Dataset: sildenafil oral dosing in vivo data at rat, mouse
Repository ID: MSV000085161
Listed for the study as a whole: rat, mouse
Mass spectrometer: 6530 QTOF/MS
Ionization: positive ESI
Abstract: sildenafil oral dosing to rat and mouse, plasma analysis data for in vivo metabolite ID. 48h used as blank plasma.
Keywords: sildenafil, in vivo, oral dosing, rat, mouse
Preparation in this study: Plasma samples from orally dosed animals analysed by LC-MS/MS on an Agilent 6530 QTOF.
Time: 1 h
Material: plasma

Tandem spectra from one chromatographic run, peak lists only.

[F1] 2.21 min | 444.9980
(118.0673 12), (132.0799 9), (138.0504 9), (139.9991 5), (142.0658 8), (142.9370 33),
(144.0799 10), (146.0591 100), (146.1569 6), (147.0585 11), (159.0876 16), (164.9177 41),
(170.0550 7), (174.8792 6), (188.0211 6), (188.0679 65), (189.0715 28), (189.1505 6),
(227.0680 8), (237.8765 6), (249.0630 16), (268.9424 9)

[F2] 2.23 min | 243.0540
(100.9330 7), (108.0472 6), (109.0982 11), (115.0518 39), (117.0590 25), (118.0640 100),
(118.1272 9), (118.9258 6), (121.1025 6), (123.0089 7), (123.0411 12), (123.0796 17),
(126.9972 7), (127.0549 16), (128.8934 7), (130.0674 15), (131.0710 6), (132.0790 18),
(142.0669 26), (143.0727 24), (144.0853 18), (146.0565 28)

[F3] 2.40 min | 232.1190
(100.9296 38), (102.9766 22), (105.0670 44), (107.9306 26), (114.9612 31), (116.9918 34),
(118.0864 99), (119.0957 24), (120.0772 24), (120.9706 41), (121.0851 27), (123.0041 22),
(124.0638 21), (130.8963 42), (131.0782 21), (134.8896 100), (134.9290 27), (134.9619 17),
(135.0955 19), (145.0829 38), (158.0916 28), (170.0548 17)

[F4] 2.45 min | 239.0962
(102.0283 100), (102.0574 33), (105.0719 87), (105.9486 38), (107.0841 56), (109.0622 29),
(110.0928 39), (112.9913 30), (116.9463 55), (116.9868 30), (119.0871 25), (120.9476 28),
(122.9459 26), (123.0862 35), (124.9770 25), (128.0682 35), (131.0681 52), (136.1064 25),
(146.0196 41), (151.0527 54), (155.1135 56), (180.0139 31)

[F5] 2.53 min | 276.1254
(102.9763 10), (107.0875 7), (108.0842 8), (111.0347 6), (113.9616 100), (114.9462 14),
(115.0520 6), (117.0693 39), (117.9523 7), (118.0088 9), (118.0621 6), (119.0742 9),
(120.0432 7), (120.0752 9), (121.0657 21), (134.0867 9), (135.0809 24), (136.9217 26),
(138.9118 8), (146.0652 32), (156.9253 11), (174.9470 7)

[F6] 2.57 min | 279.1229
(102.9948 13), (104.0575 9), (105.0460 14), (114.0675 12), (115.9639 10), (117.0623 9),
(118.0627 28), (118.9153 13), (118.9897 8), (120.0470 14), (120.0786 34), (121.0974 14),
(122.9349 21), (122.9594 9), (131.0784 8), (132.0453 39), (136.0768 15), (140.0773 8),
(146.0569 100), (148.0376 19), (156.0392 9), (185.1193 12)

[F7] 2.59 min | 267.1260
(101.0592 61), (102.9959 47), (106.9813 67), (107.0059 52), (107.0691 78), (117.0061 96),
(118.0718 49), (119.0897 46), (127.0261 46), (128.0623 68), (132.9884 42), (133.0989 40),
(135.0040 53), (136.0580 100), (144.0376 54), (146.0656 42), (148.0332 91), (152.8979 50),
(156.9734 60), (162.0549 36), (164.9399 68), (167.0515 64)

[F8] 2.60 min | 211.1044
(100.9314 88), (103.0602 40), (105.0474 67), (107.0842 57), (108.0752 32), (108.0961 26),
(109.0614 86), (109.1147 42), (110.0225 54), (110.0594 100), (111.9911 26), (113.9825 83),
(115.0554 64), (118.0555 45), (122.0658 56), (124.9604 52), (131.9261 29), (133.9906 37),
(140.0579 83), (142.9190 37), (172.0964 27), (203.8971 25)

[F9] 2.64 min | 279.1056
(102.9909 3), (104.0478 7), (106.0375 4), (113.9638 6), (117.0573 3), (118.0633 16),
(119.0622 5), (120.0454 22), (120.0764 14), (128.0455 10), (130.0310 6), (132.0418 14),
(132.0764 6), (134.8883 4), (136.0716 10), (136.9294 8), (137.0880 3), (146.0588 100),
(146.1560 3), (147.0600 10), (148.0385 6), (174.0515 9)

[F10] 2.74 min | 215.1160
(100.9294 51), (102.9300 35), (103.0065 21), (103.0539 33), (105.0748 100), (107.0960 22),
(109.0583 55), (109.0928 23), (116.1369 25), (118.0664 30), (122.9361 46), (128.8959 26),
(130.0591 49), (131.0137 26), (132.0771 47), (133.9236 33), (142.0573 21), (156.0733 31),
(157.0661 26), (160.0308 44), (168.0802 28), (170.0665 27)

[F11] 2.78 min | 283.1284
(105.0731 35), (107.0802 37), (109.0636 100), (110.0944 29), (111.0435 58), (111.0871 22),
(112.0432 15), (113.9770 20), (117.0154 14), (121.0964 33), (124.9750 19), (133.0706 29),
(136.9312 62), (138.9663 28), (141.0070 15), (143.0535 33), (145.0956 17), (150.0908 14),
(162.9698 23), (165.0888 16), (211.1012 20), (232.8809 16)

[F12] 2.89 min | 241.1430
(100.9321 26), (103.9490 29), (105.0681 46), (107.0499 15), (108.0432 19), (109.0490 27),
(110.0984 100), (112.9739 46), (114.9582 15), (115.0616 14), (119.0032 16), (120.9586 50),
(121.0580 17), (123.0801 22), (130.0705 23), (138.9657 19), (142.0734 16), (152.8922 16),
(155.1114 24), (156.1107 28), (168.0774 30), (195.1433 27)

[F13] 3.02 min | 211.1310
(103.0481 35), (105.0652 83), (107.0535 61), (107.0739 40), (110.0569 69), (111.0780 48),
(112.0521 55), (116.0429 36), (116.9939 31), (117.0123 29), (121.9710 34), (123.0338 59),
(123.0527 47), (124.0743 48), (128.0614 97), (131.9319 90), (133.0946 30), (134.9016 59),
(137.0920 51), (141.0347 40), (144.0777 100), (172.0448 50)

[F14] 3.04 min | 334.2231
(105.0304 22), (106.9965 19), (107.0793 37), (108.0928 31), (109.0617 23), (113.9930 17),
(117.9928 31), (120.0427 22), (120.0741 33), (125.0987 36), (130.0655 20), (135.0756 24),
(135.0977 27), (136.9236 33), (144.9936 19), (146.0573 18), (148.0813 26), (152.9954 25),
(158.0531 25), (170.9633 26), (187.0262 25), (215.1229 100)

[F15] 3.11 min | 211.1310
(100.0861 29), (103.0602 26), (105.0246 26), (105.0652 28), (106.0383 45), (107.0318 26),
(107.0816 100), (107.1337 28), (109.0623 42), (110.9728 33), (114.0558 51), (122.1038 40),
(122.9396 53), (129.0681 36), (131.9276 62), (134.0906 35), (139.0568 99), (162.9033 44),
(169.0739 34), (169.1020 31), (182.0847 45), (182.1158 27)

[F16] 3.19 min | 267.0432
(105.0681 25), (106.0076 14), (106.0618 17), (108.9983 15), (110.9866 100), (111.0811 18),
(111.9968 16), (112.9816 20), (116.9874 15), (120.9845 17), (121.0625 23), (123.0107 34),
(133.0584 19), (134.8922 15), (139.1169 19), (149.0781 16), (153.0688 32), (154.9698 15),
(162.0594 24), (164.0509 22), (171.1027 18), (226.1350 29)

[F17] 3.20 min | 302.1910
(109.0664 100), (109.9800 51), (111.0436 51), (113.9679 33), (113.9968 52), (114.9904 51),
(116.9982 40), (118.9403 47), (121.0988 57), (128.9899 33), (130.0696 45), (130.9884 31),
(132.9562 41), (139.0349 33), (145.0920 38), (153.0896 58), (158.8952 54), (172.8564 33),
(172.9595 45), (179.1059 53), (197.1034 35), (204.0814 39)

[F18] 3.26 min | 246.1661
(100.9296 67), (105.0720 32), (107.0834 63), (108.0816 37), (108.9104 23), (109.0567 100),
(111.0362 23), (111.0674 12), (116.9800 61), (119.0842 22), (122.9272 12), (129.0689 12),
(130.0023 18), (133.0908 20), (135.0792 36), (140.9561 19), (146.9107 18), (151.1017 26),
(174.0926 16), (175.0335 16), (186.0780 20), (189.0751 15)

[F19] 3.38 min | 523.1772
(117.0599 16), (123.0897 11), (141.0981 23), (163.0854 30), (172.0759 15), (180.0230 33),
(185.0699 13), (213.0595 100), (231.0757 19), (233.0176 16), (233.9618 18), (255.1238 12),
(256.0041 16), (267.9577 21), (273.0752 59), (273.1210 19), (308.3432 13), (331.0366 19),
(368.0617 15), (422.7975 24), (482.1275 25), (508.2405 26)

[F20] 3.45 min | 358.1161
(100.0392 100), (100.9840 88), (101.0140 62), (105.0684 53), (107.0797 60), (109.0647 92),
(110.9899 56), (115.0409 50), (118.9461 62), (123.0802 57), (125.0972 86), (125.9980 55),
(126.9639 59), (131.9262 98), (147.0023 63), (147.0768 86), (177.0680 83), (179.0083 90),
(188.9155 59), (210.9359 70), (211.0298 79), (290.1783 53)

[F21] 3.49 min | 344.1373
(101.0270 51), (109.9525 34), (118.9673 43), (119.0787 100), (125.0631 42), (128.9550 60),
(131.0474 33), (132.9010 48), (133.0465 44), (133.0952 63), (133.1248 39), (145.9839 48),
(147.0739 66), (153.0408 41), (155.0619 38), (161.0401 50), (163.8737 51), (173.9927 36),
(183.8244 34), (215.0836 44), (219.0589 38), (253.1901 52)

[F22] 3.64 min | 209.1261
(101.9730 35), (102.0289 21), (102.0462 17), (102.9950 84), (103.0424 19), (106.0731 45),
(116.0567 23), (116.9916 20), (117.0506 18), (118.0608 40), (120.0350 24), (120.9536 31),
(121.0421 26), (122.1033 43), (123.0768 19), (128.0497 100), (132.0522 24), (134.1574 25),
(134.8899 24), (141.0687 79), (146.0627 31), (152.8992 18)

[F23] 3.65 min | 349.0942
(100.0498 33), (105.0179 42), (109.0632 90), (110.0737 36), (113.0550 34), (113.9642 56),
(114.9962 49), (121.0987 38), (128.0477 100), (136.0729 34), (136.9296 72), (137.9784 54),
(139.9781 33), (146.0595 47), (157.0958 40), (167.0379 87), (170.0940 62), (172.9922 35),
(174.0461 34), (186.0175 38), (199.0211 50), (215.8369 54)

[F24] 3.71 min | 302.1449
(104.0773 24), (107.0854 30), (108.0790 44), (109.0641 94), (111.0480 25), (121.1051 61),
(123.0749 100), (132.9368 32), (134.0945 28), (136.9165 35), (138.9560 38), (147.1146 26),
(149.9965 25), (152.9008 30), (154.9765 29), (159.0969 35), (167.0382 29), (168.0454 40),
(173.9568 32), (185.0492 32), (204.9094 24), (265.7997 32)

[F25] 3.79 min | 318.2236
(109.0351 41), (109.1000 81), (117.0665 38), (121.9808 38), (123.0795 48), (128.8713 100),
(129.0523 38), (130.9928 53), (139.0008 37), (139.9488 41), (150.9170 41), (157.0436 48),
(162.8276 58), (162.8775 46), (171.0613 64), (187.8714 45), (199.1198 59), (200.9827 37),
(203.0341 36), (226.0652 61), (237.1023 68), (264.9287 52)

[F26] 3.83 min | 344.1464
(100.9475 80), (101.0568 44), (106.0352 76), (112.0732 38), (113.9376 49), (117.0114 65),
(128.0511 49), (130.9774 42), (133.0588 40), (133.0959 40), (138.9994 38), (140.0101 45),
(149.0626 41), (149.0932 90), (152.0806 44), (152.8956 52), (153.0919 67), (158.8278 37),
(172.8464 71), (174.9471 37), (214.8278 100), (253.0563 60)

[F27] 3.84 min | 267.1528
(105.0575 48), (106.0385 40), (110.9880 80), (112.9558 86), (113.9599 74), (116.0522 91),
(118.0787 100), (118.9202 44), (119.0846 41), (125.0823 48), (128.0593 78), (133.0696 53),
(134.8954 63), (136.9271 69), (136.9992 41), (137.0662 47), (138.9645 43), (150.9097 84),
(152.9012 85), (161.9573 41), (165.0546 46), (190.9893 72)

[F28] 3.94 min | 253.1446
(106.0259 85), (107.0460 50), (107.0769 34), (108.0747 51), (111.0425 29), (113.9879 31),
(116.9906 90), (117.0708 66), (121.0330 35), (121.0619 63), (121.1058 39), (123.0533 100),
(124.9841 32), (126.9424 37), (128.0610 54), (128.9882 43), (131.0618 53), (145.0675 35),
(148.9057 35), (161.9700 51), (174.0924 31), (196.1269 39)

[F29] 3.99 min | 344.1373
(101.0714 60), (114.0601 72), (114.9869 82), (119.0274 54), (119.0940 66), (120.9983 50),
(121.0999 54), (130.9750 55), (132.9969 88), (136.9223 72), (144.9398 48), (156.8656 66),
(158.9661 100), (168.9848 81), (174.1042 55), (174.9450 56), (181.0414 80), (185.0906 63),
(196.9123 49), (214.8454 49), (283.1581 54), (303.1028 51)

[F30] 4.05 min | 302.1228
(105.0686 100), (109.0639 44), (111.0372 20), (115.0486 40), (118.9184 23), (121.0344 34),
(129.0658 36), (131.0785 22), (137.0167 56), (141.0160 23), (145.1029 24), (146.0912 58),
(147.1117 39), (158.9617 26), (161.9883 25), (163.0485 23), (164.8623 28), (171.0132 20),
(172.1098 20), (188.0649 27), (203.1049 25), (240.1572 35)

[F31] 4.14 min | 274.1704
(100.9290 57), (103.0350 77), (105.0653 65), (107.0844 95), (109.0684 95), (109.0965 81),
(111.0771 66), (113.0531 62), (113.9627 100), (114.9824 86), (117.0719 60), (118.9459 62),
(120.0421 71), (121.1053 55), (123.1077 79), (129.0709 69), (133.0223 51), (133.9643 56),
(138.9209 58), (158.0355 54), (171.9716 56), (192.1077 71)

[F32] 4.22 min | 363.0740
(111.0436 51), (111.0858 18), (123.0517 100), (130.0642 63), (131.0822 22), (136.9228 48),
(141.0665 47), (142.9262 20), (149.0990 22), (149.9736 41), (155.0810 18), (157.1056 27),
(167.0653 22), (181.9636 33), (205.0450 22), (207.0173 30), (212.9760 49), (221.1103 23),
(241.0855 26), (251.0307 24), (271.0933 18), (301.1559 20)

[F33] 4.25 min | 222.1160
(101.0113 7), (102.0408 24), (102.9822 11), (103.0529 100), (105.0652 12), (106.9639 6),
(107.0498 28), (108.0819 10), (114.9908 8), (115.0536 13), (118.0396 23), (119.0482 25),
(120.0549 9), (120.0777 5), (134.0976 8), (144.0072 5), (145.0822 6), (145.9586 8),
(152.0444 9), (160.1042 17), (162.1247 9), (177.0709 6)

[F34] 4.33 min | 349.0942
(102.0075 54), (106.0279 68), (122.1026 92), (123.0176 89), (123.0533 68), (130.0584 82),
(132.0886 80), (139.8756 93), (143.0852 86), (147.0866 59), (149.0573 61), (157.8680 56),
(162.8792 57), (181.0067 44), (188.1063 46), (191.0027 69), (192.9043 52), (207.0030 50),
(231.1423 42), (278.1672 54), (285.1183 59), (286.1828 100)

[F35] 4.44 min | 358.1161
(107.0432 18), (110.9713 15), (114.8918 27), (117.0540 26), (121.0571 44), (123.0841 25),
(125.0976 100), (134.9667 17), (134.9978 15), (148.9978 22), (152.9030 48), (164.9740 21),
(165.0389 16), (173.0221 22), (180.9801 24), (181.0604 15), (182.9715 16), (200.9094 25),
(224.9163 22), (248.9555 29), (265.1477 28), (279.1566 16)

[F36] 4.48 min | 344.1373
(100.0211 48), (104.9920 39), (113.9823 73), (115.0269 78), (119.0915 87), (128.9411 40),
(132.9314 46), (136.9135 100), (140.9610 68), (143.9549 53), (151.0670 41), (154.0826 90),
(155.0309 57), (155.9709 40), (171.9964 71), (173.9677 58), (174.9393 60), (176.9487 72),
(181.0380 59), (193.8935 45), (196.9304 57), (228.1133 48)

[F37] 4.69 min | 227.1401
(100.9307 83), (100.9621 80), (100.9930 41), (105.0684 100), (107.0466 32), (107.0839 63),
(107.8975 65), (107.9160 31), (108.0602 42), (109.0687 73), (111.9849 34), (112.0496 57),
(113.0553 39), (116.9790 35), (121.9736 47), (122.9674 52), (130.0790 38), (131.0765 37),
(134.8868 95), (142.0750 52), (143.0661 44), (174.1154 44)

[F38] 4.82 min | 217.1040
(100.9532 24), (102.9961 35), (105.0712 100), (107.0717 33), (109.0623 56), (109.1030 60),
(112.9153 25), (114.9463 49), (114.9738 46), (116.9248 36), (117.0694 45), (118.0674 23),
(118.9312 31), (118.9969 23), (132.0780 25), (132.8393 16), (137.8736 17), (145.0899 36),
(146.0513 18), (158.9168 28), (165.0734 40), (174.0832 15)

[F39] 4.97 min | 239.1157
(105.0711 62), (110.0981 100), (112.9680 36), (115.0449 67), (116.9160 27), (116.9944 72),
(119.0137 47), (119.0781 33), (120.9533 39), (123.0738 84), (129.0675 67), (139.0519 25),
(142.0747 32), (143.0655 28), (146.0584 27), (153.0357 49), (154.1130 28), (155.1153 88),
(167.0658 50), (195.1463 50), (212.0903 28), (225.0744 31)

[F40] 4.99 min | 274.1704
(100.9252 95), (100.9474 47), (101.0535 35), (107.0901 39), (107.8941 58), (109.0657 36),
(112.9670 39), (113.9642 31), (114.9834 65), (116.9658 35), (127.8596 63), (134.8959 84),
(136.9795 47), (138.9111 33), (140.0765 35), (142.0722 38), (148.9171 35), (151.1144 35),
(172.9552 100), (174.9489 65), (190.1087 35), (216.0715 32)

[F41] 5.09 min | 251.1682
(100.9437 49), (102.9693 50), (103.0473 39), (105.0674 35), (108.9703 28), (116.0604 38),
(116.9276 31), (117.0712 33), (119.0118 40), (119.0860 51), (120.0826 56), (122.0946 39),
(131.0613 46), (132.8974 62), (134.8978 100), (136.9263 35), (145.0926 68), (146.0489 32),
(148.0830 37), (151.0277 44), (156.9501 70), (164.0990 34)

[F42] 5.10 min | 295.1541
(102.9994 51), (107.0789 27), (109.0560 29), (115.0015 26), (118.9150 67), (119.0581 35),
(120.0688 42), (121.0609 28), (123.0770 30), (136.9270 31), (138.9680 49), (138.9958 36),
(146.0238 32), (147.9826 36), (148.0587 32), (151.9184 32), (152.9093 38), (162.9456 74),
(166.9321 44), (173.0990 40), (202.9040 100), (249.1295 33)

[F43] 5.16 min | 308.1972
(101.0974 21), (105.0675 26), (107.0448 37), (107.9356 18), (114.0922 36), (117.0034 21),
(119.0816 44), (130.0052 32), (131.0980 16), (136.9118 28), (146.0657 25), (148.9547 29),
(154.1079 20), (155.0866 34), (159.0094 47), (160.8964 19), (169.1364 16), (171.9472 37),
(175.1046 38), (178.1208 17), (189.9393 43), (196.1310 100)

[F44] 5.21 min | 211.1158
(100.9231 73), (101.9352 56), (105.0679 73), (105.1142 22), (105.9895 50), (106.9478 30),
(107.0466 100), (107.0798 97), (110.0627 95), (113.0814 42), (116.0575 47), (116.9981 23),
(119.0795 51), (120.9521 97), (122.0661 25), (123.0800 92), (125.0464 33), (127.0851 36),
(128.0662 43), (134.8858 64), (168.0725 20), (195.0496 56)

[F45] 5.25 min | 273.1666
(100.9268 70), (101.0614 51), (105.0732 95), (107.0435 70), (109.0966 77), (111.0415 55),
(119.0813 42), (120.9503 68), (121.9658 57), (122.0628 44), (123.0824 48), (137.0915 43),
(138.9644 62), (140.9492 49), (144.9574 62), (150.1045 43), (151.1057 54), (152.8975 47),
(171.0496 52), (172.9534 100), (172.9895 48), (174.9448 41)

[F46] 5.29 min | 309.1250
(101.0213 62), (110.0551 44), (116.0547 35), (120.9902 32), (123.0784 100), (124.0736 28),
(134.9870 67), (135.0860 38), (138.9381 31), (139.9840 24), (146.9613 25), (152.8988 26),
(159.1182 26), (159.1501 23), (169.9574 29), (173.0546 45), (187.9417 32), (188.8987 38),
(196.1274 72), (201.9265 30), (213.8399 34), (230.0616 25)

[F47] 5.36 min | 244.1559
(100.9289 60), (107.0881 51), (108.0852 21), (109.0656 59), (111.0418 21), (115.0528 37),
(116.9708 20), (119.0810 29), (120.9124 36), (120.9527 49), (121.0906 25), (123.0782 100),
(123.1125 48), (124.8895 28), (126.0587 22), (132.0825 21), (132.9048 85), (133.0984 23),
(138.9132 29), (138.9636 34), (142.0756 20), (159.0594 29)

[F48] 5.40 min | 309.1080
(103.9502 43), (104.8519 51), (105.0650 41), (109.9669 52), (110.0520 37), (123.0487 31),
(124.9646 65), (128.0259 43), (128.9474 38), (132.9890 29), (134.8893 64), (134.9364 32),
(135.0763 42), (136.9238 100), (142.9583 52), (146.0547 54), (161.0830 31), (167.8803 31),
(180.9619 34), (196.1352 47), (227.0400 32), (257.8204 29)

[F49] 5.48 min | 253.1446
(102.9993 37), (105.0683 23), (106.0327 31), (107.0876 41), (108.0390 38), (109.0604 78),
(114.9470 32), (116.9972 55), (117.0206 30), (119.0492 54), (119.0871 100), (120.9665 25),
(121.0705 68), (121.0962 53), (122.1035 27), (123.0782 57), (129.0671 22), (131.0088 34),
(135.1017 46), (178.0656 60), (222.0491 25), (222.0767 24)

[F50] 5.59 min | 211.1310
(100.9302 41), (102.0378 53), (105.0717 62), (107.0852 53), (108.0463 56), (109.0706 54),
(110.0935 41), (115.0522 47), (118.0467 63), (118.9169 55), (119.0834 100), (120.9557 59),
(120.9829 37), (125.0257 45), (131.9363 51), (133.0521 67), (134.0200 100), (135.0623 41),
(139.0727 43), (153.0458 81), (161.9692 38), (183.8323 37)

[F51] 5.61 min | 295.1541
(100.9196 53), (107.0480 36), (107.0898 92), (117.0629 63), (118.9172 41), (119.0116 40),
(121.0921 93), (123.0559 100), (124.0790 28), (125.0629 54), (135.0227 29), (136.9296 68),
(138.0893 31), (143.0769 37), (149.9767 39), (157.0906 29), (158.0916 29), (160.9660 67),
(161.0533 69), (166.0585 48), (195.8882 66), (206.0620 51)

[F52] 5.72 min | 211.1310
(102.9997 30), (103.0471 44), (103.9107 100), (105.0769 52), (106.9339 88), (107.0879 36),
(108.0763 73), (109.0307 34), (112.9220 45), (113.9629 59), (115.0621 47), (120.9585 54),
(124.0698 47), (132.9938 33), (134.8888 85), (135.0951 72), (137.0773 54), (140.0511 51),
(143.0714 35), (144.0759 54), (166.0739 51), (168.0779 34)

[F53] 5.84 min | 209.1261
(102.0172 31), (103.0020 40), (104.0072 27), (107.0483 50), (109.0596 30), (114.9979 98),
(115.0479 40), (115.0785 21), (120.0807 19), (121.0271 27), (121.0888 57), (121.1268 17),
(133.0099 100), (133.0491 84), (133.9006 25), (134.8909 43), (135.0438 73), (144.9548 36),
(146.9072 30), (146.9396 15), (169.0710 61), (202.2198 32)

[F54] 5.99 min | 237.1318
(101.0108 73), (102.9875 72), (105.0646 68), (107.0474 60), (107.0877 77), (108.0751 93),
(115.0530 60), (116.0572 37), (116.9789 100), (117.0675 38), (121.0626 85), (122.9917 42),
(123.0855 65), (131.0846 69), (133.0092 63), (137.9352 46), (139.0743 40), (150.0872 42),
(157.0450 41), (166.0639 96), (183.0959 54), (205.0261 48)

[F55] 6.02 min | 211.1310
(102.9680 51), (102.9877 35), (103.0549 42), (105.0683 57), (107.0875 52), (107.1118 29),
(108.9698 58), (109.0627 43), (117.0520 54), (118.0600 45), (119.0475 36), (119.0885 100),
(120.9442 34), (122.9403 25), (123.0640 36), (132.9016 46), (134.0913 52), (142.9732 21),
(152.8903 25), (152.9189 28), (155.0630 67), (155.1124 23)

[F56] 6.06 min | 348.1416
(107.0462 26), (107.0771 17), (115.0365 16), (117.0688 11), (119.0788 11), (127.0294 12),
(132.0524 18), (135.1050 14), (136.9281 16), (149.0249 14), (173.0559 18), (173.0837 14),
(179.0847 32), (181.0691 10), (182.0759 18), (195.8802 11), (204.9460 11), (207.0843 49),
(208.0866 20), (210.0676 20), (225.0909 100), (226.0966 30)

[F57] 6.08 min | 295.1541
(106.0640 64), (107.0900 46), (109.0257 40), (118.9195 100), (120.0928 57), (123.0526 86),
(127.0339 47), (128.9412 62), (130.9934 34), (134.8869 50), (136.9321 54), (147.0376 35),
(147.8978 60), (151.9148 38), (152.0284 53), (152.9026 100), (152.9388 39), (159.0723 50),
(188.9055 38), (216.8114 47), (219.0792 48), (253.0735 83)

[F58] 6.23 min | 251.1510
(102.9903 35), (105.0672 75), (108.0453 38), (111.0724 45), (114.9583 58), (115.0292 35),
(116.0586 48), (116.9973 100), (117.0624 36), (118.9212 34), (119.0917 60), (120.0500 70),
(122.1034 34), (123.0944 38), (131.0807 75), (135.0801 50), (137.0916 61), (145.0069 50),
(148.0798 72), (150.0943 38), (174.0893 63), (191.1221 90)

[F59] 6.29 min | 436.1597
(107.0495 34), (108.0520 15), (113.0197 12), (122.0664 21), (122.8987 14), (122.9199 8),
(123.0448 100), (124.0433 8), (131.0293 13), (133.0643 75), (135.0563 8), (141.0094 10),
(142.0168 16), (147.0342 27), (155.0011 15), (166.0449 9), (168.9579 9), (188.0424 8),
(201.1542 10), (251.0148 10), (267.8793 9), (279.1091 9)

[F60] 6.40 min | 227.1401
(100.9343 100), (102.9492 42), (103.0506 90), (104.0621 47), (105.0735 55), (106.9455 38),
(107.0796 42), (110.9886 23), (113.9599 44), (119.0068 27), (120.0018 35), (122.9631 41),
(128.0606 55), (128.0813 21), (134.8974 26), (148.0726 35), (153.0445 28), (154.0703 29),
(182.0248 23), (184.1158 66), (185.0825 40), (212.0455 32)

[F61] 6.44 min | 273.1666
(100.9307 41), (101.9473 34), (105.0686 37), (111.0793 100), (112.0598 26), (113.0265 27),
(113.9615 50), (119.0918 40), (121.0619 56), (128.9433 28), (129.0073 24), (129.9080 71),
(134.8897 52), (144.9509 24), (147.9151 34), (148.9096 52), (152.9129 31), (154.0563 28),
(156.0419 31), (162.1980 29), (173.1000 34), (176.0142 26)

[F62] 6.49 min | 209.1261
(103.0020 21), (104.0597 39), (104.9506 36), (105.0330 52), (105.0610 26), (107.0585 54),
(108.9650 38), (109.0633 38), (109.0959 24), (113.9617 31), (117.0690 100), (119.9710 43),
(121.0368 25), (121.0881 22), (130.0646 25), (132.0781 49), (135.0850 45), (147.1189 23),
(151.0851 24), (156.0727 73), (160.0548 57), (192.0667 22)

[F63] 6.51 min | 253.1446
(104.9558 55), (104.9822 44), (105.0709 99), (106.0689 59), (107.0827 100), (109.0621 62),
(109.9370 35), (115.0661 40), (116.9986 46), (117.0666 88), (118.9159 65), (119.0483 43),
(121.0997 98), (123.0794 47), (123.9624 39), (128.0573 49), (134.8963 57), (136.9312 33),
(137.0966 47), (139.0695 99), (147.0826 33), (149.0634 85)
